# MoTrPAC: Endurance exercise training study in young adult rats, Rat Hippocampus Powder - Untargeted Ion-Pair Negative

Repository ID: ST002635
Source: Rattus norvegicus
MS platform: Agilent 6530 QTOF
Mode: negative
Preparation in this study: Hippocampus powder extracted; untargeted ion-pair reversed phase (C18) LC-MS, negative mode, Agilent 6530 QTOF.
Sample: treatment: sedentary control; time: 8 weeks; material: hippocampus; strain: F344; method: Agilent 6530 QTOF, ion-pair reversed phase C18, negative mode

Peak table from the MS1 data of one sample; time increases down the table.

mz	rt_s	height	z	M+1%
1118.070	852	1.2e3	-	-
941.040	852	1.0e3	-	-
995.049	852	1.0e3	-	-
977.039	852	9.9e2	-	-
826.786	853	3.8e3	-	-
1161.054	853	2.1e3	-	-
1196.068	853	1.9e3	1	92
1143.048	853	1.9e3	1	58
1103.045	853	1.8e3	-	-
1119.050	853	1.7e3	-	-
1059.026	853	1.6e3	-	-
1065.046	853	1.6e3	-	-
1032.049	853	1.5e3	1	92
1055.043	853	1.5e3	-	-
1082.059	853	1.5e3	-	-
1142.072	853	1.5e3	-	-
1086.046	853	1.5e3	1	108
1146.067	853	1.5e3	-	-
528.473	853	1.4e3	-	-
1050.066	853	1.2e3	-	-
954.050	853	1.2e3	-	-
964.043	853	1.2e3	-	-
498.292	853	1.1e3	-	-
965.023	853	1.0e3	-	-
656.831	854	3.0e3	-	-
717.416	854	1.9e3	-	-
824.372	854	1.9e3	-	-
1133.052	854	1.8e3	-	-
1141.048	854	1.8e3	-	-
1113.045	854	1.6e3	-	-
1096.066	854	1.6e3	-	-
1084.046	854	1.6e3	-	-
1052.050	854	1.5e3	-	-
771.185	854	1.5e3	-	-
516.253	854	1.5e3	-	-
1029.035	854	1.4e3	-	-
1045.041	854	1.4e3	-	-
1012.047	854	1.4e3	-	-
1037.042	854	1.3e3	-	-
1013.026	854	1.3e3	-	-
512.307	854	1.3e3	-	-
1014.053	854	1.3e3	-	-
1003.037	854	1.2e3	-	-
1031.037	854	1.2e3	-	-
972.049	854	1.2e3	-	-
1078.064	854	1.2e3	-	-
960.045	854	1.1e3	-	-
991.032	854	1.0e3	-	-
939.027	854	1.0e3	-	-
1127.044	855	1.9e3	-	-
1022.041	855	1.5e3	-	-
979.008	855	1.1e3	-	-
739.396	856	2.7e3	-	-
1147.050	856	2.2e3	-	-
1135.050	856	2.0e3	1	94
1073.049	856	1.9e3	-	-
1195.055	856	1.8e3	-	-
1139.032	856	1.8e3	-	-
1166.054	856	1.8e3	1	106
1152.064	856	1.6e3	-	-
573.314	856	1.6e3	-	-
1092.055	856	1.5e3	-	-
1018.053	856	1.4e3	-	-
1020.046	856	1.4e3	-	-
1030.051	856	1.3e3	-	-
992.049	856	9.9e2	-	-
930.035	856	9.4e2	-	-
918.052	856	9.0e2	-	-
494.281	857	3.2e3	-	-
1151.035	857	1.8e3	-	-
686.207	857	1.7e3	-	-
1061.035	857	1.7e3	-	-
1174.060	857	1.6e3	-	-
1024.040	857	1.6e3	-	-
1026.042	857	1.6e3	-	-
1088.055	857	1.6e3	-	-
1109.035	857	1.6e3	-	-
1063.034	857	1.6e3	-	-
1148.067	857	1.5e3	-	-
968.038	857	1.4e3	-	-
1065.034	857	1.4e3	-	-
407.266	857	1.3e3	-	-
940.037	857	1.2e3	-	-
909.348	857	1.1e3	-	-
969.021	857	9.7e2	-	-
906.038	857	9.6e2	-	-
935.026	857	9.5e2	-	-
484.277	858	3.4e3	1	34
467.286	858	3.3e3	-	-
1064.047	858	2.3e3	-	-
1040.038	858	2.0e3	-	-
1185.057	858	2.0e3	-	-
1120.061	858	1.9e3	-	-
1145.053	858	1.9e3	-	-
1162.062	858	1.9e3	-	-
1048.045	858	1.9e3	-	-
1169.051	858	1.9e3	-	-
1106.058	858	1.9e3	-	-
468.285	858	1.9e3	-	-
1178.071	858	1.8e3	-	-
1131.055	858	1.7e3	-	-
1125.049	858	1.7e3	1	89
1158.068	858	1.7e3	-	-
1190.071	858	1.7e3	-	-
1121.050	858	1.7e3	-	-
1144.061	858	1.6e3	-	-
1054.054	858	1.6e3	-	-
1134.065	858	1.6e3	-	-
1101.052	858	1.6e3	-	-
1067.045	858	1.6e3	1	97
1128.056	858	1.6e3	-	-
1150.034	858	1.5e3	-	-
1083.034	858	1.5e3	-	-
1124.054	858	1.5e3	-	-
1059.042	858	1.5e3	1	101
1053.047	858	1.5e3	-	-
1076.040	858	1.4e3	1	105
1172.067	858	1.3e3	-	-
1001.039	858	1.2e3	-	-
988.043	858	1.2e3	-	-
1007.041	858	1.2e3	-	-
1010.043	858	1.2e3	-	-
955.035	858	1.0e3	-	-
513.994	858	9.8e2	-	-
896.989	858	9.3e2	-	-
902.031	858	9.1e2	-	-
920.027	858	9.1e2	-	-
944.040	858	8.9e2	-	-
1133.018	859	1.3e3	-	-
967.010	859	1.1e3	-	-
1000.023	859	1.1e3	-	-
929.014	859	9.2e2	-	-
911.741	860	3.5e3	-	-
1118.053	860	2.0e3	-	-
1192.056	860	1.7e3	-	-
1097.036	860	1.7e3	-	-
1172.029	860	1.7e3	-	-
1144.030	860	1.6e3	-	-
982.022	860	1.6e3	-	-
1099.041	860	1.6e3	-	-
1028.032	860	1.5e3	-	-
1056.042	860	1.4e3	-	-
1053.014	860	1.4e3	-	-
1025.013	860	1.3e3	-	-
1057.012	860	1.3e3	-	-
1001.013	860	1.2e3	-	-
1023.040	860	1.2e3	-	-
964.014	860	9.5e2	-	-
903.028	860	9.3e2	1	91
389.308	861	3.0e3	-	-
1100.055	861	1.9e3	-	-
1150.065	861	1.8e3	-	-
1186.066	861	1.8e3	-	-
1164.060	861	1.6e3	-	-
1157.068	861	1.6e3	-	-
1105.049	861	1.6e3	-	-
1137.026	861	1.5e3	-	-
1194.067	861	1.4e3	-	-
810.599	861	1.3e3	-	-
1049.021	861	1.3e3	-	-
990.037	861	1.2e3	-	-
1039.006	861	1.1e3	-	-
481.302	861	1.1e3	-	-
1006.036	861	1.1e3	-	-
989.027	861	1.1e3	-	-
903.009	861	9.3e2	-	-
529.340	862	4.3e3	1	37
467.275	862	2.5e3	-	-
1034.015	862	2.1e3	-	-
1170.033	862	2.0e3	-	-
1156.037	862	1.9e3	-	-
1166.031	862	1.9e3	-	-
1158.035	862	1.8e3	-	-
1076.016	862	1.8e3	-	-
1008.019	862	1.7e3	-	-
1086.021	862	1.6e3	-	-
1082.020	862	1.6e3	-	-
1195.024	862	1.6e3	-	-
1088.025	862	1.5e3	-	-
1130.018	862	1.4e3	-	-
1079.015	862	1.4e3	-	-
1153.019	862	1.4e3	-	-
1069.019	862	1.2e3	-	-
954.021	862	1.2e3	-	-
387.015	862	1.1e3	-	-
952.017	862	1.1e3	-	-
350.118	862	1.1e3	-	-
1116.044	863	1.9e3	-	-
1102.048	863	1.8e3	-	-
1096.045	863	1.4e3	-	-
1014.028	863	1.3e3	-	-
967.027	863	1.1e3	-	-
960.032	863	1.0e3	-	-
1134.025	864	2.4e3	1	59
1160.024	864	2.2e3	-	-
468.273	864	2.0e3	-	-
1180.029	864	1.9e3	-	-
1198.034	864	1.9e3	-	-
1154.017	864	1.8e3	1	75
1173.017	864	1.7e3	-	-
